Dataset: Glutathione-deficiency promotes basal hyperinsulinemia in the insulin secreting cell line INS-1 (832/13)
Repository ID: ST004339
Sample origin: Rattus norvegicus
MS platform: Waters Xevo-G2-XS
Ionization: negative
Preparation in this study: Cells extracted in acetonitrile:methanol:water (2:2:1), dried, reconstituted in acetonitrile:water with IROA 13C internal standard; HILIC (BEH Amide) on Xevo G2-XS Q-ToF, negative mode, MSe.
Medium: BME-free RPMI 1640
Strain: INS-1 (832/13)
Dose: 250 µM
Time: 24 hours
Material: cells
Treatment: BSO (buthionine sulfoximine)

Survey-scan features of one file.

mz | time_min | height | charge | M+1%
779.502 | 0.69 | 1.1e5 | - | -
785.534 | 0.69 | 8.5e4 | 1 | 34
745.507 | 0.70 | 5.6e6 | 1 | 40
199.171 | 0.70 | 9.6e5 | 1 | 9
717.470 | 0.70 | 8.2e5 | 1 | 30
745.781 | 0.70 | 2.6e5 | 1 | 19
731.485 | 0.70 | 1.7e5 | 1 | 35
715.459 | 0.70 | 1.3e5 | 1 | 33
661.521 | 0.70 | 9.6e4 | 1 | 46
297.243 | 0.71 | 5.2e5 | 1 | 14
185.154 | 0.71 | 1.1e5 | 1 | 10
277.179 | 0.71 | 8.7e4 | - | -
250.112 | 0.71 | 1.2e6 | - | -
171.137 | 0.71 | 5.2e5 | 1 | 9
571.279 | 0.71 | 2.4e5 | 1 | 21
269.212 | 0.71 | 2.1e5 | - | -
747.520 | 0.72 | 3.1e6 | - | -
557.301 | 0.72 | 2.3e6 | 1 | 21
157.122 | 0.72 | 7.1e5 | 1 | 8
719.486 | 0.72 | 5.1e5 | - | -
299.259 | 0.72 | 4.2e5 | 1 | 14
221.153 | 0.72 | 3.7e5 | - | -
583.317 | 0.72 | 1.9e5 | 1 | 25
295.227 | 0.72 | 1.2e5 | 1 | 18
747.795 | 0.72 | 1.1e5 | - | -
547.321 | 0.72 | 1.0e5 | 1 | 36
143.107 | 0.72 | 6.4e6 | 1 | 7
293.176 | 0.72 | 1.7e6 | 1 | 14
353.050 | 0.72 | 1.7e6 | 1 | 16
475.322 | 0.72 | 1.3e6 | 1 | 23
236.104 | 0.72 | 9.4e5 | - | -
501.336 | 0.72 | 6.0e5 | 1 | 23
503.352 | 0.72 | 5.8e5 | 1 | 22
529.269 | 0.72 | 3.5e5 | 1 | 21
523.320 | 0.72 | 2.8e5 | 1 | 26
271.229 | 0.72 | 2.3e5 | 1 | 15
473.304 | 0.72 | 1.8e5 | - | -
220.146 | 0.72 | 1.6e5 | - | -
555.280 | 0.72 | 1.5e5 | 1 | 28
309.205 | 0.72 | 1.4e5 | 1 | 17
241.070 | 0.72 | 9.3e4 | 2 | 21
497.168 | 0.72 | 9.2e4 | - | -
515.252 | 0.72 | 8.8e4 | - | -
482.294 | 0.72 | 8.8e4 | 1 | 30
248.079 | 0.73 | 6.8e5 | 2 | 23
950.687 | 0.73 | 5.4e5 | 1 | 48
952.701 | 0.73 | 3.0e5 | 1 | 41
948.672 | 0.73 | 2.0e5 | 1 | 56
976.703 | 0.73 | 1.2e5 | 1 | 55
974.686 | 0.73 | 9.1e4 | 1 | 61
924.674 | 0.73 | 5.8e5 | 1 | 52
874.656 | 0.73 | 2.9e5 | 1 | 44
900.670 | 0.73 | 2.7e5 | 1 | 52
902.686 | 0.73 | 2.1e5 | 1 | 43
928.703 | 0.73 | 2.0e5 | 1 | 43
878.594 | 0.73 | 1.2e5 | 1 | 48
315.254 | 0.73 | 9.8e4 | 1 | 18
876.577 | 0.73 | 9.4e4 | 1 | 55
764.523 | 0.74 | 4.1e6 | 1 | 32
762.509 | 0.74 | 3.3e6 | 1 | 36
766.540 | 0.74 | 3.1e6 | 1 | 30
748.528 | 0.74 | 3.1e6 | 1 | 35
788.527 | 0.74 | 2.9e6 | 1 | 39
790.546 | 0.74 | 2.8e6 | 1 | 36
746.514 | 0.74 | 2.0e6 | - | -
722.513 | 0.74 | 1.9e6 | 1 | 36
792.557 | 0.74 | 1.2e6 | 1 | 33
738.507 | 0.74 | 1.2e6 | 1 | 36
826.563 | 0.74 | 7.3e5 | 1 | 41
736.495 | 0.74 | 6.4e5 | 1 | 38
802.562 | 0.74 | 6.2e5 | 1 | 37
760.498 | 0.74 | 6.1e5 | 1 | 41
852.578 | 0.74 | 5.2e5 | 1 | 42
794.568 | 0.74 | 3.7e5 | 1 | 35
786.510 | 0.74 | 3.4e5 | - | -
854.591 | 0.74 | 3.0e5 | 1 | 37
828.575 | 0.74 | 2.8e5 | 1 | 32
770.571 | 0.74 | 2.6e5 | - | -
720.494 | 0.74 | 2.4e5 | 1 | 66
850.562 | 0.74 | 2.1e5 | 1 | 46
800.551 | 0.74 | 1.6e5 | 1 | 49
824.550 | 0.74 | 9.8e4 | 1 | 48
764.806 | 0.74 | 8.5e4 | - | -
776.545 | 0.74 | 1.1e6 | 1 | 35
772.533 | 0.74 | 1.0e6 | - | -
716.523 | 0.74 | 7.3e5 | 1 | 33
816.572 | 0.74 | 7.0e5 | 1 | 38
742.542 | 0.74 | 6.4e5 | 1 | 34
818.586 | 0.74 | 5.6e5 | 1 | 33
804.575 | 0.74 | 5.2e5 | 1 | 34
866.592 | 0.74 | 4.4e5 | 1 | 42
744.554 | 0.74 | 3.7e5 | - | -
714.506 | 0.74 | 3.6e5 | 1 | 36
830.592 | 0.74 | 3.4e5 | 1 | 36
844.606 | 0.74 | 2.5e5 | 1 | 40
842.590 | 0.74 | 2.4e5 | 1 | 35
814.555 | 0.74 | 1.2e5 | - | -
712.494 | 0.74 | 1.1e5 | - | -
838.561 | 0.74 | 1.0e5 | 1 | 43
892.609 | 0.74 | 9.1e4 | 1 | 46
730.540 | 0.74 | 8.9e4 | 1 | 35
868.606 | 0.75 | 2.4e5 | 1 | 42
864.579 | 0.75 | 1.8e5 | 1 | 45
688.493 | 0.75 | 1.4e5 | 1 | 36
671.465 | 0.75 | 9.3e4 | 1 | 54
840.577 | 0.75 | 6.6e5 | 1 | 41
325.183 | 0.84 | 1.5e5 | - | -
157.122 | 0.89 | 2.1e5 | 1 | 8
255.232 | 0.91 | 2.8e5 | - | -
283.263 | 0.91 | 2.2e5 | - | -
143.108 | 0.95 | 2.4e6 | 1 | 11
874.657 | 0.95 | 1.9e5 | 1 | 41
900.670 | 0.95 | 1.3e5 | 1 | 45
902.686 | 0.95 | 1.1e5 | 1 | 41
309.205 | 0.96 | 2.3e5 | 1 | 12
255.235 | 1.02 | 2.6e5 | - | -
255.232 | 1.06 | 2.0e5 | - | -
296.081 | 1.08 | 1.9e5 | - | -
293.176 | 1.08 | 9.4e4 | 1 | 15
342.087 | 1.09 | 1.2e5 | 1 | 12
134.046 | 1.10 | 8.3e5 | - | -
80.916 | 1.14 | 1.9e5 | - | -
78.917 | 1.14 | 1.4e5 | - | -
122.974 | 1.37 | 1.3e5 | - | -
166.049 | 1.43 | 3.1e5 | - | -
134.046 | 1.61 | 5.9e5 | - | -
296.081 | 1.61 | 1.2e5 | - | -
242.174 | 1.62 | 2.9e5 | 1 | 11
255.232 | 1.62 | 2.0e5 | - | -
232.922 | 1.65 | 9.3e4 | 1 | 13
255.235 | 1.79 | 1.2e5 | - | -
255.232 | 1.81 | 1.2e5 | - | -
212.074 | 1.95 | 7.1e5 | - | -
509.286 | 2.00 | 1.6e5 | - | -
792.554 | 2.22 | 2.5e5 | 1 | 40
866.592 | 2.22 | 2.4e5 | 1 | 42
868.604 | 2.22 | 1.9e5 | 1 | 39
794.569 | 2.22 | 1.8e5 | 1 | 36
852.575 | 2.22 | 1.6e5 | 1 | 40
854.591 | 2.22 | 1.3e5 | 1 | 39
748.524 | 2.22 | 2.0e5 | 1 | 45
864.575 | 2.22 | 1.0e5 | 1 | 44
746.513 | 2.23 | 1.3e5 | 1 | 56
840.576 | 2.24 | 4.3e5 | 1 | 39
826.560 | 2.24 | 2.6e5 | 1 | 40
766.540 | 2.24 | 5.2e5 | 1 | 37
722.509 | 2.24 | 2.1e5 | 1 | 43
842.588 | 2.25 | 1.3e5 | 1 | 38
828.574 | 2.25 | 9.0e4 | 1 | 35
844.606 | 2.26 | 2.5e5 | 1 | 42
788.530 | 2.26 | 1.9e5 | 1 | 41
830.592 | 2.26 | 1.8e5 | 1 | 41
770.570 | 2.26 | 2.6e5 | 1 | 34
768.551 | 2.26 | 1.5e5 | 1 | 31
764.523 | 2.27 | 3.0e5 | 1 | 35
816.576 | 2.28 | 3.1e5 | 1 | 39
742.539 | 2.28 | 3.0e5 | 1 | 38
762.511 | 2.29 | 2.3e5 | 1 | 38
802.560 | 2.29 | 1.9e5 | 1 | 39
818.591 | 2.29 | 4.7e5 | 1 | 37
804.575 | 2.29 | 3.2e5 | 1 | 36
744.553 | 2.30 | 3.9e5 | 1 | 35
790.558 | 2.30 | 6.3e5 | 1 | 36
738.507 | 2.30 | 1.3e5 | 1 | 35
716.525 | 2.31 | 4.6e5 | 1 | 33
776.545 | 2.31 | 3.3e5 | 1 | 38
118.040 | 2.39 | 1.9e5 | - | -
134.046 | 2.51 | 1.8e6 | 1 | 6
312.099 | 2.66 | 3.2e5 | - | -
311.095 | 2.66 | 1.6e5 | - | -
509.286 | 2.73 | 1.2e5 | 1 | 21
578.300 | 2.75 | 1.8e5 | 1 | 23
508.339 | 2.76 | 4.2e5 | 1 | 18
528.304 | 2.76 | 2.3e5 | 1 | 22
436.281 | 2.76 | 1.1e5 | 1 | 19
558.329 | 2.77 | 5.6e5 | 1 | 19
556.316 | 2.79 | 5.8e5 | 1 | 21
506.325 | 2.79 | 4.9e5 | 1 | 21
554.303 | 2.82 | 1.6e5 | 1 | 22
883.539 | 2.82 | 9.4e5 | - | -
504.308 | 2.83 | 1.8e5 | 1 | 20
834.528 | 2.83 | 9.3e4 | 1 | 46
480.308 | 2.84 | 8.4e5 | 1 | 19
885.549 | 2.84 | 6.6e5 | 1 | 34
884.539 | 2.84 | 3.9e5 | - | -
530.301 | 2.84 | 8.1e5 | 1 | 19
524.278 | 2.85 | 1.6e5 | 1 | 22
881.520 | 2.85 | 1.2e5 | 1 | 47
528.289 | 2.86 | 1.7e5 | 1 | 19
162.042 | 2.87 | 8.7e5 | 1 | 6
857.521 | 2.87 | 4.0e5 | 1 | 41
500.279 | 2.88 | 3.3e5 | 1 | 20
478.292 | 2.90 | 2.3e5 | 1 | 20
198.954 | 2.95 | 1.3e5 | - | -
452.278 | 2.96 | 9.5e4 | 1 | 20
508.339 | 2.97 | 1.0e5 | 1 | 23
558.327 | 2.97 | 1.2e5 | 1 | 21
556.315 | 2.98 | 1.3e5 | 1 | 21
506.324 | 2.99 | 1.3e5 | 1 | 22
530.301 | 3.02 | 2.3e5 | 1 | 20
480.308 | 3.02 | 2.0e5 | 1 | 20
139.985 | 3.08 | 2.5e6 | - | -
258.922 | 3.08 | 8.4e4 | - | -
141.980 | 3.09 | 3.1e5 | 1 | 4
302.957 | 3.09 | 1.8e5 | 1 | 6
140.984 | 3.09 | 1.2e5 | - | -
885.549 | 3.16 | 5.6e5 | 1 | 36
883.536 | 3.16 | 4.2e5 | 1 | 44
857.520 | 3.18 | 2.8e5 | 1 | 41
298.070 | 3.23 | 1.1e5 | 1 | 9
267.073 | 3.34 | 1.5e5 | - | -
352.128 | 3.34 | 1.1e5 | 1 | 19
448.308 | 3.39 | 1.0e6 | 1 | 26
240.190 | 3.42 | 1.5e5 | - | -
314.208 | 3.45 | 3.0e5 | 1 | 13
152.001 | 3.46 | 1.3e6 | 1 | 3
166.017 | 3.46 | 8.4e5 | - | -
289.151 | 3.46 | 3.0e5 | - | -
288.146 | 3.46 | 2.0e5 | - | -
443.256 | 3.46 | 1.8e5 | 1 | 22
196.028 | 3.46 | 1.3e5 | - | -
245.060 | 3.47 | 5.1e5 | 1 | 9
279.101 | 3.47 | 1.7e5 | - | -
201.071 | 3.47 | 1.2e5 | 1 | 8
198.954 | 3.48 | 1.4e5 | - | -
258.922 | 3.49 | 2.8e5 | - | -
130.888 | 3.49 | 1.6e5 | 1 | 7
128.890 | 3.49 | 1.3e5 | 1 | 9
208.061 | 3.53 | 1.0e5 | 1 | 11
252.156 | 3.54 | 7.2e5 | - | -
251.152 | 3.54 | 3.5e5 | - | -
134.046 | 3.58 | 1.1e5 | 1 | 5
187.040 | 3.61 | 6.0e5 | 1 | 5
186.044 | 3.61 | 1.2e5 | - | -
190.037 | 3.65 | 8.9e5 | - | -
263.106 | 3.74 | 2.0e6 | 1 | 10
549.203 | 3.74 | 9.4e4 | 1 | 20
245.060 | 3.77 | 3.4e5 | 1 | 8
212.074 | 3.78 | 5.9e5 | - | -
526.165 | 3.94 | 5.7e5 | 1 | 21
164.072 | 3.98 | 3.1e6 | 1 | 15
147.043 | 3.98 | 5.5e5 | 1 | 7
203.082 | 4.02 | 1.7e6 | 1 | 10
367.105 | 4.04 | 1.6e5 | 1 | 11
130.088 | 4.09 | 3.0e6 | 1 | 11
130.350 | 4.09 | 9.0e4 | - | -
215.033 | 4.09 | 8.9e4 | 1 | 6
134.046 | 4.20 | 1.6e5 | 1 | 5
299.139 | 4.25 | 3.0e6 | 1 | 14
130.088 | 4.25 | 2.8e6 | 1 | 7
214.049 | 4.25 | 2.5e5 | 1 | 6
637.240 | 4.25 | 1.4e5 | 1 | 21
552.150 | 4.25 | 1.0e5 | 1 | 16
566.167 | 4.26 | 2.5e5 | 1 | 16
481.076 | 4.26 | 9.8e4 | 1 | 13
664.143 | 4.26 | 1.0e5 | 1 | 19
495.090 | 4.27 | 2.0e5 | 1 | 13
593.070 | 4.27 | 1.2e5 | 1 | 16
228.063 | 4.27 | 1.1e6 | - | -
410.002 | 4.28 | 1.1e5 | 1 | 10
507.979 | 4.29 | 8.8e4 | 1 | 12
424.017 | 4.29 | 2.7e5 | 1 | 9
521.996 | 4.29 | 1.9e5 | 1 | 11
240.952 | 4.35 | 1.4e5 | 1 | 5
352.946 | 4.36 | 2.9e6 | 1 | 6
450.922 | 4.36 | 2.1e6 | 1 | 7
156.991 | 4.36 | 1.9e6 | 1 | 3
646.875 | 4.36 | 1.1e6 | 1 | 9
548.898 | 4.36 | 9.7e5 | 1 | 7
254.967 | 4.36 | 9.2e5 | 1 | 5
338.928 | 4.36 | 8.0e5 | 1 | 5
436.906 | 4.36 | 5.8e5 | 1 | 6
744.854 | 4.36 | 4.1e5 | 1 | 12
632.860 | 4.36 | 3.9e5 | 1 | 9
534.884 | 4.36 | 2.6e5 | 1 | 9
142.974 | 4.36 | 2.3e5 | 1 | 3
730.838 | 4.36 | 2.0e5 | 1 | 11
842.834 | 4.36 | 1.9e5 | 1 | 14
828.816 | 4.36 | 1.1e5 | 1 | 16
451.135 | 4.36 | 1.0e5 | - | -
882.767 | 4.37 | 9.9e4 | - | -
218.103 | 4.38 | 9.8e4 | 1 | 8
441.975 | 4.39 | 9.6e4 | 1 | 11
246.020 | 4.40 | 3.8e5 | 1 | 6
148.043 | 4.41 | 6.6e5 | 1 | 4
335.049 | 4.42 | 1.1e6 | 1 | 9
317.093 | 4.42 | 2.7e5 | 1 | 10
232.004 | 4.42 | 1.0e5 | 1 | 6
134.046 | 4.45 | 1.2e5 | 1 | 5
367.106 | 4.59 | 8.8e5 | 1 | 11
366.109 | 4.59 | 1.6e5 | - | -
164.071 | 4.60 | 9.1e4 | 1 | 9
271.003 | 4.60 | 8.6e4 | 1 | 5
451.139 | 4.61 | 1.7e5 | 1 | 14
124.008 | 4.62 | 2.4e6 | - | -
126.003 | 4.62 | 1.3e5 | 1 | 2
79.956 | 4.62 | 1.2e5 | - | -
286.979 | 4.63 | 1.1e6 | - | -
383.067 | 4.63 | 1.7e5 | 1 | 12
279.043 | 4.65 | 4.9e5 | - | -
271.107 | 4.66 | 1.1e6 | 1 | 8
214.049 | 4.66 | 1.3e5 | 1 | 7
116.071 | 4.67 | 1.6e6 | 1 | 4
335.102 | 4.67 | 3.8e5 | 1 | 11
383.066 | 4.67 | 1.7e5 | - | -
343.038 | 4.68 | 4.8e5 | 1 | 10
218.022 | 4.68 | 1.5e5 | 1 | 8
180.066 | 4.68 | 2.7e6 | 1 | 11
437.052 | 4.68 | 1.9e5 | 1 | 15
278.042 | 4.68 | 1.2e5 | - | -
399.097 | 4.69 | 1.3e6 | 1 | 15
360.129 | 4.69 | 4.4e5 | 1 | 12
179.054 | 4.69 | 1.3e5 | - | -
163.039 | 4.69 | 1.0e5 | - | -
221.095 | 4.73 | 3.8e5 | 1 | 7
259.119 | 4.77 | 7.8e5 | 1 | 11
367.106 | 4.77 | 2.5e6 | 1 | 11
215.033 | 4.77 | 1.4e5 | 1 | 5
326.126 | 4.78 | 8.3e5 | 1 | 12
366.111 | 4.78 | 5.6e5 | - | -
282.134 | 4.78 | 2.2e5 | 1 | 13
206.081 | 4.78 | 2.0e5 | 1 | 10
307.085 | 4.79 | 1.0e5 | - | -
308.097 | 4.79 | 1.2e5 | 1 | 12
128.037 | 4.82 | 3.3e6 | - | -
128.148 | 4.82 | 4.6e5 | - | -
129.037 | 4.82 | 3.2e5 | 1 | 8
295.034 | 4.82 | 2.3e5 | 1 | 9
128.296 | 4.82 | 1.2e5 | - | -
279.060 | 4.83 | 1.3e6 | 1 | 9
388.117 | 4.85 | 4.7e5 | 1 | 11
530.240 | 4.86 | 3.2e5 | 1 | 9
513.147 | 4.87 | 3.2e5 | 1 | 13
475.193 | 4.88 | 6.6e5 | 1 | 14
239.090 | 4.89 | 3.3e6 | 1 | 19
240.231 | 4.89 | 1.4e5 | - | -
237.254 | 4.89 | 5.6e6 | - | -
238.100 | 4.89 | 4.6e6 | - | -
237.447 | 4.89 | 1.4e6 | - | -
238.246 | 4.89 | 1.2e6 | - | -
239.236 | 4.89 | 5.2e5 | - | -
757.259 | 4.91 | 4.0e6 | 1 | 31
497.533 | 4.91 | 1.1e6 | - | -
498.791 | 4.91 | 6.6e5 | - | -
757.530 | 4.91 | 2.7e5 | 1 | 5
499.174 | 4.92 | 3.8e6 | 1 | 23
1017.343 | 4.92 | 3.6e6 | 1 | 52
497.400 | 4.92 | 3.1e6 | - | -
497.685 | 4.92 | 7.2e5 | - | -
498.396 | 4.92 | 5.0e5 | 1 | 8
498.686 | 4.92 | 4.9e5 | 1 | 19
498.506 | 4.92 | 4.2e5 | - | -
1017.662 | 4.92 | 2.3e5 | 1 | 11
497.795 | 4.92 | 1.2e5 | - | -
839.259 | 4.92 | 2.3e6 | 1 | 25
579.176 | 4.92 | 2.3e6 | 1 | 15
921.261 | 4.92 | 1.2e6 | 1 | 23
1099.341 | 4.92 | 7.8e5 | 1 | 31
1181.346 | 4.92 | 3.3e5 | 1 | 39
839.550 | 4.92 | 1.0e5 | - | -
661.439 | 4.92 | 9.9e4 | - | -
579.417 | 4.92 | 9.3e4 | - | -
497.176 | 4.93 | 9.9e6 | - | -
661.181 | 4.93 | 2.8e6 | 1 | 14
743.183 | 4.93 | 1.9e6 | 1 | 17
1003.267 | 4.93 | 5.3e5 | 1 | 28
306.082 | 4.93 | 9.2e4 | - | -
319.096 | 4.93 | 7.9e6 | 1 | 12
483.099 | 4.93 | 2.6e6 | 1 | 10
401.097 | 4.93 | 1.5e6 | 1 | 10
1071.204 | 4.93 | 2.7e5 | - | -
319.421 | 4.93 | 2.0e5 | - | -
483.324 | 4.93 | 1.0e5 | - | -
565.105 | 4.94 | 2.8e6 | 1 | 12
647.109 | 4.94 | 1.8e6 | 1 | 14
565.344 | 4.94 | 1.1e5 | - | -
729.112 | 4.94 | 1.3e6 | 1 | 15
811.116 | 4.94 | 1.1e6 | 1 | 17
893.121 | 4.94 | 8.3e5 | 1 | 20
975.128 | 4.94 | 4.0e5 | 1 | 23
1081.092 | 4.94 | 9.3e4 | - | -
1163.092 | 4.94 | 8.7e4 | 1 | 29
1139.135 | 4.95 | 1.5e5 | 1 | 33
455.014 | 5.00 | 1.4e6 | 1 | 7
373.011 | 5.00 | 1.3e6 | 1 | 6
291.007 | 5.00 | 8.3e5 | 1 | 5
209.004 | 5.00 | 1.6e5 | - | -
358.995 | 5.00 | 8.5e4 | 1 | 9
1135.005 | 5.00 | 1.1e5 | - | -
223.020 | 5.03 | 1.4e6 | - | -
701.024 | 5.07 | 3.0e6 | 1 | 10
537.018 | 5.07 | 2.1e6 | 1 | 8
783.028 | 5.07 | 1.4e6 | 1 | 14
865.032 | 5.07 | 9.1e5 | 1 | 16
687.008 | 5.07 | 3.8e5 | 1 | 12
605.006 | 5.07 | 3.4e5 | 1 | 10
522.999 | 5.07 | 2.3e5 | 1 | 9
769.011 | 5.07 | 2.1e5 | 1 | 14
851.015 | 5.07 | 1.6e5 | 1 | 17
933.019 | 5.07 | 1.4e5 | 1 | 18
